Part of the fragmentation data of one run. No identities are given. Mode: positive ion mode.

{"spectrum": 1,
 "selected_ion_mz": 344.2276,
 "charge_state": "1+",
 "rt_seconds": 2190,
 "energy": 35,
 "mz_values": [327.1888],
 "intensity_values": [100.0]}

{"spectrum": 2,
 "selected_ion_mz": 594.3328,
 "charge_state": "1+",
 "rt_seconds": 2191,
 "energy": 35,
 "mz_values": [415.1568],
 "intensity_values": [100.0]}

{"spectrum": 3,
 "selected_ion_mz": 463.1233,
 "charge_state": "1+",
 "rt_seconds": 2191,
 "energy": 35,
 "mz_values": [301.0826],
 "intensity_values": [100.0]}

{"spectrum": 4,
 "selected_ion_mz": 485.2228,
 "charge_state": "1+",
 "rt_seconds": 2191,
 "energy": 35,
 "mz_values": [275.0955,303.0114,305.3412,320.1332,321.0653,323.2161,335.2205,364.2723,378.8615,383.1428,388.8337,397.3891,399.4627,402.3499,403.9197,407.3082,408.4745,415.0650,420.2314,456.4748,467.0991,468.3991],
 "intensity_values": [10.2,9.3,10.2,9.1,25.5,52.0,9.6,9.4,11.3,12.5,11.6,9.7,14.7,11.5,29.3,11.0,19.2,13.5,25.3,8.9,100.0,27.8]}

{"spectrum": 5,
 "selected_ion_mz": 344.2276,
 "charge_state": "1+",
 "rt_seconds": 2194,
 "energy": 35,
 "mz_values": [327.1754],
 "intensity_values": [100.0]}

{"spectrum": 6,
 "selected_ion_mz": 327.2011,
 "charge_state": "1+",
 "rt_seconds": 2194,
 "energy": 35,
 "mz_values": [132.9649,177.0063,221.0430,239.0358,265.1786,283.1806,309.0470],
 "intensity_values": [100.0,40.8,21.6,20.3,4.1,15.5,8.2]}

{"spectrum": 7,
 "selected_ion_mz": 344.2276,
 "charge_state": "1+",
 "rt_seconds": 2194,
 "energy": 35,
 "mz_values": [148.0809,165.0180,165.8990,327.3253,328.2762],
 "intensity_values": [4.2,4.8,5.8,13.0,100.0]}

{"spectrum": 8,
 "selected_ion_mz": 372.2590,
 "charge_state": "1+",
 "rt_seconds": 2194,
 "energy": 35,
 "mz_values": [327.1561],
 "intensity_values": [100.0]}

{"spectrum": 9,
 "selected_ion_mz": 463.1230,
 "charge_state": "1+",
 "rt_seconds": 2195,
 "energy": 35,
 "mz_values": [301.1024,302.0679],
 "intensity_values": [43.2,100.0]}

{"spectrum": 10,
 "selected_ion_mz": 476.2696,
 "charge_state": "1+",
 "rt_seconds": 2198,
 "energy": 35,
 "mz_values": [297.0739],
 "intensity_values": [100.0]}

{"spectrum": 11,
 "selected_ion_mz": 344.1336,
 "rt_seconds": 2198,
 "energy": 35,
 "mz_values": [147.0016,164.9451,308.8460,327.1384],
 "intensity_values": [15.2,21.3,3.8,100.0]}

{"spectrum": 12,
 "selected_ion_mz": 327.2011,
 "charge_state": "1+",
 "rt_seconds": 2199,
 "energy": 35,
 "mz_values": [133.0744,177.0540,221.0972,239.0682,265.1706,283.2024,309.0384],
 "intensity_values": [100.0,39.6,18.7,22.7,4.6,14.9,10.8]}

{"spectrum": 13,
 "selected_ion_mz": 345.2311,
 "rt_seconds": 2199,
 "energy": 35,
 "mz_values": [146.9937,147.9593,165.0193,165.9671,180.0673,181.0811,182.0306,183.0273,309.7984,327.2599,328.2267],
 "intensity_values": [36.3,45.5,60.3,63.0,8.6,7.1,3.3,11.8,21.5,12.9,100.0]}

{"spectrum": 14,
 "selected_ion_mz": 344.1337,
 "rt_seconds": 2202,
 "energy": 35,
 "mz_values": [147.0037,164.9792,180.0284,181.9988,309.0284,327.2392],
 "intensity_values": [65.0,100.0,9.2,8.1,15.8,82.1]}

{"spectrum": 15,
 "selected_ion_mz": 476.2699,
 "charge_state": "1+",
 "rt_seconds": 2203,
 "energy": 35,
 "mz_values": [297.0770],
 "intensity_values": [100.0]}

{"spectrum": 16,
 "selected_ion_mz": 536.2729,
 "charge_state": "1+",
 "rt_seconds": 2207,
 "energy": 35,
 "mz_values": [233.0121,321.1088,339.0390,482.1937,482.9247,500.7788],
 "intensity_values": [3.4,100.0,4.0,9.4,83.0,7.5]}

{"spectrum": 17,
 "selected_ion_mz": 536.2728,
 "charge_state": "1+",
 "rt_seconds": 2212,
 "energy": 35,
 "mz_values": [321.0553,339.0545,482.8948,500.4149,501.0176],
 "intensity_values": [100.0,3.7,87.2,4.1,3.5]}

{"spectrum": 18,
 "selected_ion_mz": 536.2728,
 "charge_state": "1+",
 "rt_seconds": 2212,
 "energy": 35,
 "mz_values": [321.0886,322.0213,483.2678,483.9691,501.3077,502.0051],
 "intensity_values": [31.4,83.7,19.3,100.0,8.9,8.4]}

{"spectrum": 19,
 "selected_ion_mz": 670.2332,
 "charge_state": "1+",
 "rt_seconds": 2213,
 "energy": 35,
 "mz_values": [489.3209,490.2686,491.3716,538.3357,651.8655],
 "intensity_values": [36.3,100.0,23.1,3.6,4.8]}

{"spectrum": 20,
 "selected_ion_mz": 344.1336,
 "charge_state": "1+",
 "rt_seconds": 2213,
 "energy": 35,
 "mz_values": [146.9941,147.9476,164.9901,166.0455,180.0162,181.0130,182.0927,183.0196,309.2888,309.9940],
 "intensity_values": [57.8,68.4,87.3,100.0,11.0,9.4,7.8,8.2,8.4,27.7]}

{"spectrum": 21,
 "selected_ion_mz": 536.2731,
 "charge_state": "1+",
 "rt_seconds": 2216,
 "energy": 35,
 "mz_values": [233.0251,321.0514,338.9484,482.8527,500.7449],
 "intensity_values": [3.1,100.0,4.7,89.6,7.1]}

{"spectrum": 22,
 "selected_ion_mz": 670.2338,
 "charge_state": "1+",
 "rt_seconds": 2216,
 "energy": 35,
 "mz_values": [344.0497,421.2388,422.1533,441.9734,455.2239,489.1928,490.1862,491.3196,506.4880,517.5491,537.1418,538.0892,617.2139,652.3094],
 "intensity_values": [9.6,3.4,5.1,10.7,4.3,28.0,100.0,17.0,8.8,4.2,3.6,5.3,3.8,18.7]}

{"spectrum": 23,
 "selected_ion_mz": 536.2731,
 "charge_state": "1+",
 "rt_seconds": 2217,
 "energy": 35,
 "mz_values": [321.0785,322.0613,339.9186,482.8229,483.9165,500.8459,501.8649],
 "intensity_values": [37.6,74.5,4.4,21.1,100.0,6.2,11.7]}

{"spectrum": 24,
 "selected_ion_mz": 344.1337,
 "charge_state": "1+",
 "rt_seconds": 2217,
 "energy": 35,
 "mz_values": [146.9202,147.9512,164.9358,166.0614,180.0598,180.9956,181.8882,183.0127,309.8177],
 "intensity_values": [50.8,63.9,78.2,100.0,9.9,5.2,5.8,11.5,30.0]}

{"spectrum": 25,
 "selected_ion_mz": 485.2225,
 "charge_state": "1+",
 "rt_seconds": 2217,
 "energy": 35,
 "mz_values": [146.9802,163.0461,165.2043,175.0910,176.9902,233.0668,275.0682,305.1022,309.1079,319.9380,320.9507,322.8264,333.1481,339.2699,409.9575,440.9959,449.4303,466.5451,467.2878,468.0322,475.7334,476.4301],
 "intensity_values": [16.6,28.4,8.8,14.9,18.8,18.9,7.9,49.0,30.8,15.4,100.0,60.7,7.7,14.5,10.8,9.8,13.6,18.5,67.2,15.1,15.1,13.7]}

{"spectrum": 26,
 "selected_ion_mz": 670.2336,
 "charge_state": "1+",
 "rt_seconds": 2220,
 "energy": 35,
 "mz_values": [218.9818,252.3102,344.0977,397.4065,416.4434,422.9779,441.4440,489.4719,490.1342,491.3329,493.3938,537.5069,538.3807,546.2888,566.3274,589.0195,608.3821,626.5706,648.2301,651.8116,652.4629,659.8018],
 "intensity_values": [8.1,8.3,15.0,9.2,8.3,8.2,9.2,38.7,96.8,50.5,14.4,8.3,24.0,13.1,7.8,17.0,7.8,8.5,9.5,26.8,100.0,27.8]}

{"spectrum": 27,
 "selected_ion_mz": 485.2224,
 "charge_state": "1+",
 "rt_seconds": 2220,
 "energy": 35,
 "mz_values": [144.8531,146.9462,162.8823,188.8761,219.0019,223.1658,237.0900,287.0853,302.9932,305.1387,320.0926,320.8689,323.0077,333.0927,335.3115,338.7995,395.3885,401.6964,438.5251,439.2718,441.3510,467.2594],
 "intensity_values": [10.8,71.7,23.1,4.5,8.4,6.6,6.4,10.2,12.1,40.6,9.1,100.0,27.5,4.5,17.2,88.8,3.4,4.0,7.2,7.7,4.8,45.8]}

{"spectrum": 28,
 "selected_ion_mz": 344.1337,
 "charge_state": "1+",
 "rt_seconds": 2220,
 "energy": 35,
 "mz_values": [146.9428,148.0592,164.9865,165.9998,179.9997,180.9869,181.9699,183.0489,309.2786,310.0329],
 "intensity_values": [52.3,65.9,79.2,100.0,13.6,8.9,8.7,10.0,6.3,28.8]}

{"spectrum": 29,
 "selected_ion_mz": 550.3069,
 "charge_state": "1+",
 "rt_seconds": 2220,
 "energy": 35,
 "mz_values": [297.1786,371.1453],
 "intensity_values": [8.8,100.0]}

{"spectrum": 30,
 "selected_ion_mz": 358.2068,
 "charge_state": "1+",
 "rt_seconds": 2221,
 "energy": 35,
 "mz_values": [341.1051],
 "intensity_values": [100.0]}

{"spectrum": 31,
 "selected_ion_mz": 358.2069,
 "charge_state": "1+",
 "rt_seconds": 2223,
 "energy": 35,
 "mz_values": [341.1828],
 "intensity_values": [100.0]}

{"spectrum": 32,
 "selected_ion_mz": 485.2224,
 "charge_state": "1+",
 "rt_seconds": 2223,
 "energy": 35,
 "mz_values": [145.0482,173.0353,191.0952,193.0847,218.7641,263.1353,286.7979,304.8606,305.7393,308.9906,320.8998,322.9479,335.1299,338.7639,359.4008,381.9584,414.1298,449.2267,453.2355,467.2802,468.0536,476.2570],
 "intensity_values": [6.9,7.7,7.3,4.1,4.6,4.5,10.2,26.8,5.4,23.9,100.0,23.3,33.7,97.1,4.6,8.3,5.9,16.6,8.8,27.5,7.7,9.4]}

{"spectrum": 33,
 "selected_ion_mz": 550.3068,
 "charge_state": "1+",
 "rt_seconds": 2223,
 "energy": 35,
 "mz_values": [297.2321,371.1639],
 "intensity_values": [7.9,100.0]}

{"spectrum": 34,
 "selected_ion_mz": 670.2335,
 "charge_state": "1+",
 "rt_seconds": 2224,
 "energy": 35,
 "mz_values": [199.0621,492.1507,495.0920,508.4254,509.5570,520.9886,522.3616,525.7547,539.0634,552.2031,556.5873,566.9695,572.5251,579.9379,581.6102,585.4031,621.6927,623.4925,627.3206,635.0461,636.3666,653.2339],
 "intensity_values": [5.4,7.5,18.6,3.8,12.2,12.1,3.9,4.9,10.0,4.9,8.2,11.2,5.9,3.5,5.6,7.0,23.8,10.8,100.0,6.1,7.0,22.9]}

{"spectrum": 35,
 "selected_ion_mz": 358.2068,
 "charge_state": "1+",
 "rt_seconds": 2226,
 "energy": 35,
 "mz_values": [341.1059],
 "intensity_values": [100.0]}

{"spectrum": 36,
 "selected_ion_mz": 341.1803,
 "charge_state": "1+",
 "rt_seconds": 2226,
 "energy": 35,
 "mz_values": [102.9155,119.0090,132.9961,147.0109,163.0910,175.1371,177.0508,191.0057,207.0361,221.1179,234.9848,239.0521,253.0609,278.9836,295.0733,297.1359,323.0707],
 "intensity_values": [34.9,3.2,33.1,25.5,3.3,3.4,12.4,25.6,22.2,11.7,85.4,5.4,9.4,7.3,46.4,6.4,100.0]}

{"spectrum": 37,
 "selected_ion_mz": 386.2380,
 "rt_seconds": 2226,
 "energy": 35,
 "mz_values": [323.0706,341.1134],
 "intensity_values": [6.0,100.0]}

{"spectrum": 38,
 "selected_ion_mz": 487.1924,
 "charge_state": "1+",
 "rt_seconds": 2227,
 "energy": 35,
 "mz_values": [145.9872,147.0196,160.9245,177.1308,178.0608,207.1643,208.0469,234.9384,236.0837,279.1387,295.3640,296.1673,304.2600,323.0523,324.0261,325.1000,335.1879,341.1000,342.1954,441.2668,442.8589,469.0600],
 "intensity_values": [11.1,11.0,4.1,3.4,7.4,11.4,6.8,15.6,20.1,4.1,7.6,9.6,4.3,3.5,16.2,39.6,11.3,56.8,100.0,14.4,5.9,15.1]}

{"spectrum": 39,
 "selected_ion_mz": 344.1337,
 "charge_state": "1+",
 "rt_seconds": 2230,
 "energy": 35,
 "mz_values": [146.9634,164.9743,180.0945,181.9663,309.0160],
 "intensity_values": [66.8,100.0,9.7,9.0,15.7]}

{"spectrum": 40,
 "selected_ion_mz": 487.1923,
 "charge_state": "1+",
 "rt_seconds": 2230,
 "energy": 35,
 "mz_values": [146.0452,147.0252,148.0903,176.1595,191.8824,207.0070,208.0494,235.0050,236.1671,237.0805,295.1459,296.1391,322.8307,324.1510,325.2222,335.1112,341.1367,342.1543,441.1679,443.0950,451.2226,469.2629],
 "intensity_values": [10.3,12.1,6.1,7.4,5.4,7.8,7.5,16.5,19.3,5.4,10.8,18.9,9.6,27.9,29.8,8.5,52.9,100.0,5.2,5.3,9.2,23.3]}

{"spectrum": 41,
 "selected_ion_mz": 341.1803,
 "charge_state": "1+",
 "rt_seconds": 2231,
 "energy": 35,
 "mz_values": [103.0072,119.0561,133.0671,147.0064,162.9845,175.1131,177.0152,190.8986,207.0954,221.1043,235.0008,239.1293,250.9712,253.0302,279.0405,295.1620,297.1415,323.0703],
 "intensity_values": [38.0,3.3,39.4,26.5,3.4,3.4,17.8,27.4,20.3,12.8,98.7,6.6,4.1,12.6,7.8,50.6,4.8,100.0]}

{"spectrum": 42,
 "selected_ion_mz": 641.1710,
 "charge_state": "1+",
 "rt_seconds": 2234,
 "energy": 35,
 "mz_values": [317.0897,479.1044],
 "intensity_values": [25.4,100.0]}

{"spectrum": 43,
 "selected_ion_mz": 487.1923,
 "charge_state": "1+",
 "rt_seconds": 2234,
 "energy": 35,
 "mz_values": [145.9678,146.9503,207.1045,210.1573,235.0125,236.0750,289.2311,295.0162,295.8579,319.2622,324.0818,325.2605,335.0976,340.8900,342.1538,354.8911,358.1080,405.9099,441.2051,443.2080,469.3553,470.0674],
 "intensity_values": [8.1,9.7,8.7,11.5,39.6,22.3,10.2,7.6,15.1,8.5,34.4,57.6,18.3,58.9,100.0,8.3,7.3,7.1,24.5,21.9,33.5,7.7]}

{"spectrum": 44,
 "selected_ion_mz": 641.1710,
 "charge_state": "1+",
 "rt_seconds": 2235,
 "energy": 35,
 "mz_values": [317.0789,318.1216,319.1319,479.0807,480.0579,481.1459],
 "intensity_values": [10.7,10.4,12.4,20.2,26.8,100.0]}

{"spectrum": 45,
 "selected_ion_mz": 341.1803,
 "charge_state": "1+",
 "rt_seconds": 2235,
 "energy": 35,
 "mz_values": [102.9758,131.0770,132.9395,147.0109,162.9890,177.1033,190.9426,207.0615,221.0360,235.0618,239.1234,251.1126,253.0887,279.1138,295.1064,297.1359,323.0358],
 "intensity_values": [35.7,4.0,43.9,30.8,3.3,15.7,23.4,20.6,16.5,87.6,7.6,3.5,12.5,10.0,48.0,7.8,100.0]}

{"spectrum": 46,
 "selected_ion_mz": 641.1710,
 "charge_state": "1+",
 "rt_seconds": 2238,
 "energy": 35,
 "mz_values": [317.1655,479.0648],
 "intensity_values": [24.9,100.0]}

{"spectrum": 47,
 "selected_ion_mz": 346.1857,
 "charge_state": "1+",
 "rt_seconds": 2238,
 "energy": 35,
 "mz_values": [131.0301,147.0832,155.0599,159.9277,166.0325,166.9102,173.7904,184.1424,201.9130,248.0533,258.0052,272.9155,285.0800,290.2946,300.2144,302.1691,304.9760,318.0855,325.0898,325.6920,328.0814,329.0035],
 "intensity_values": [14.0,15.5,6.3,5.8,41.6,36.2,8.4,5.9,5.9,23.8,7.1,6.3,20.6,7.4,45.3,7.2,5.7,12.4,100.0,35.3,36.9,6.3]}

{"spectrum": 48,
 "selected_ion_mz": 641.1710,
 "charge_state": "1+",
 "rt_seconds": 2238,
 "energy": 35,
 "mz_values": [317.0684,318.2032,319.1774,463.0763,479.0508,480.0806,481.1836],
 "intensity_values": [11.9,10.7,11.2,3.1,18.8,22.9,100.0]}

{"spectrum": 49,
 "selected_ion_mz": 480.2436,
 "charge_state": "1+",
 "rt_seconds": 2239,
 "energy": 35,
 "mz_values": [151.0478,265.0135,282.7588,294.9328,300.3284,317.2163,318.2100,319.3066,346.9417,349.2579,421.2098,436.3474,444.4606,462.2401,463.1628],
 "intensity_values": [3.8,3.3,4.5,12.0,5.5,42.2,100.0,13.2,4.1,55.7,4.0,6.4,5.1,26.5,8.1]}

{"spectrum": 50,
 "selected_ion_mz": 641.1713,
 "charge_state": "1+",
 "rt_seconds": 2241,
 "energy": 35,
 "mz_values": [317.0726,460.2810,461.2593,479.0543],
 "intensity_values": [29.0,3.7,8.4,100.0]}

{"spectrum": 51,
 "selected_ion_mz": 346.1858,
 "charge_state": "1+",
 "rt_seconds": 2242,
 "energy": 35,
 "mz_values": [131.0610,146.8282,148.0491,149.0697,172.9895,185.1486,201.0020,229.9340,276.9400,300.2181,302.3019,310.2191,317.2966,325.1012,326.0111,328.2761,333.8242],
 "intensity_values": [5.6,12.6,3.4,8.9,5.3,3.0,7.3,3.6,3.5,14.8,4.3,6.8,7.9,100.0,4.5,39.9,25.2]}

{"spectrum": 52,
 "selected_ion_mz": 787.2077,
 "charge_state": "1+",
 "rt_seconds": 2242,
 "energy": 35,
 "mz_values": [287.0153],
 "intensity_values": [100.0]}

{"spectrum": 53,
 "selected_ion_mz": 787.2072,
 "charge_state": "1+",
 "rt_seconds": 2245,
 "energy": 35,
 "mz_values": [287.0266],
 "intensity_values": [100.0]}

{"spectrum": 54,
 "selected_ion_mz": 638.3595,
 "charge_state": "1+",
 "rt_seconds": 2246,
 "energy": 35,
 "mz_values": [459.2144],
 "intensity_values": [100.0]}

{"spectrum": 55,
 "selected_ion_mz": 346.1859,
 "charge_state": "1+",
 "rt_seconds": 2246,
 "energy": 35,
 "mz_values": [138.0382,154.9641,184.0573,225.7468,228.0421,229.0349,264.9703,289.9023,291.1278,300.2000,305.0439,309.9554,316.1762,318.1571,319.3307,322.9004,325.1075,326.0690,328.1892,329.1148,331.3661,333.7515],
 "intensity_values": [11.8,5.2,3.7,6.2,5.2,17.4,6.7,4.0,10.9,7.2,3.3,5.4,8.3,16.2,6.4,3.9,100.0,29.9,44.3,17.8,7.8,56.0]}

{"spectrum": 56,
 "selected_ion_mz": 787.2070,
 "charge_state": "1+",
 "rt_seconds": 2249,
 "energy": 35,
 "mz_values": [286.9967],
 "intensity_values": [100.0]}

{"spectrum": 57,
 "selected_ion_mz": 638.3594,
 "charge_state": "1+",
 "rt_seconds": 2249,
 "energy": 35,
 "mz_values": [459.1744],
 "intensity_values": [100.0]}

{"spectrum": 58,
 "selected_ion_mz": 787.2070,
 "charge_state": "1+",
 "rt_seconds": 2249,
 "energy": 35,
 "mz_values": [287.0539,288.0886],
 "intensity_values": [100.0,45.5]}

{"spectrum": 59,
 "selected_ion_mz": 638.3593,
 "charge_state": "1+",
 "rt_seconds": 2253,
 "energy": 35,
 "mz_values": [459.1818],
 "intensity_values": [100.0]}

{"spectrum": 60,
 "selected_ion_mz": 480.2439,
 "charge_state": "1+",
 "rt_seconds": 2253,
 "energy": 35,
 "mz_values": [176.8894,269.1029,282.8977,294.8329,310.9315,317.2220,318.1789,319.1414,349.3281,359.0406,360.9699,398.9679,403.1314,421.1585,422.1254,427.1859,433.0250,436.3779,444.1861,445.3324,462.2698,463.2160],
 "intensity_values": [5.5,10.0,11.9,14.8,6.8,24.9,100.0,25.7,53.3,9.5,27.1,39.2,45.2,5.9,7.5,18.2,8.2,5.9,10.6,8.7,35.1,22.8]}

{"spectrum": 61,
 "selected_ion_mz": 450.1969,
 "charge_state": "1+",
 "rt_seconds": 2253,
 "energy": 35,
 "mz_values": [155.9747,163.9182,173.0096,195.1127,211.1590,217.9771,229.1036,252.0242,270.3138,287.1345,288.1407,332.1926,333.1659,335.9592,385.1001,388.2003,396.9988,406.1649,414.1174,414.9477,415.6854,450.2026],
 "intensity_values": [24.8,19.4,12.8,7.9,11.7,8.4,11.7,10.2,8.2,30.1,100.0,10.4,35.1,12.9,25.0,26.0,17.2,17.7,23.0,17.2,13.7,9.2]}

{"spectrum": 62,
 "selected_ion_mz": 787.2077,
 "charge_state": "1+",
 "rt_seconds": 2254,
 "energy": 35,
 "mz_values": [287.0213,288.0759],
 "intensity_values": [100.0,48.9]}

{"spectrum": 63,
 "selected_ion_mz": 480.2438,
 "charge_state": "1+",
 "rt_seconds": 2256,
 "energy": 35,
 "mz_values": [258.8509,268.9834,282.2745,295.0314,317.1479,318.1106,319.2749,321.1416,333.0572,347.0943,349.2924,361.1619,369.0474,398.8449,403.2239,408.1815,426.9424,433.1398,444.8818,446.7554,462.1830,463.5077],
 "intensity_values": [17.5,12.8,5.1,23.9,30.7,100.0,26.2,5.0,6.6,5.0,36.5,19.7,9.7,80.0,21.8,8.9,13.6,5.8,21.0,6.7,43.9,8.5]}

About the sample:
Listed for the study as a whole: Petroselinum crispum, blank sample
Mass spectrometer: LTQ-FT (Thermo Fisher Scientific)
This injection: treatment: greenhouse grown; organism: Petroselinum crispum; tissue: shoot
Title: LC-MS analysis of parsley
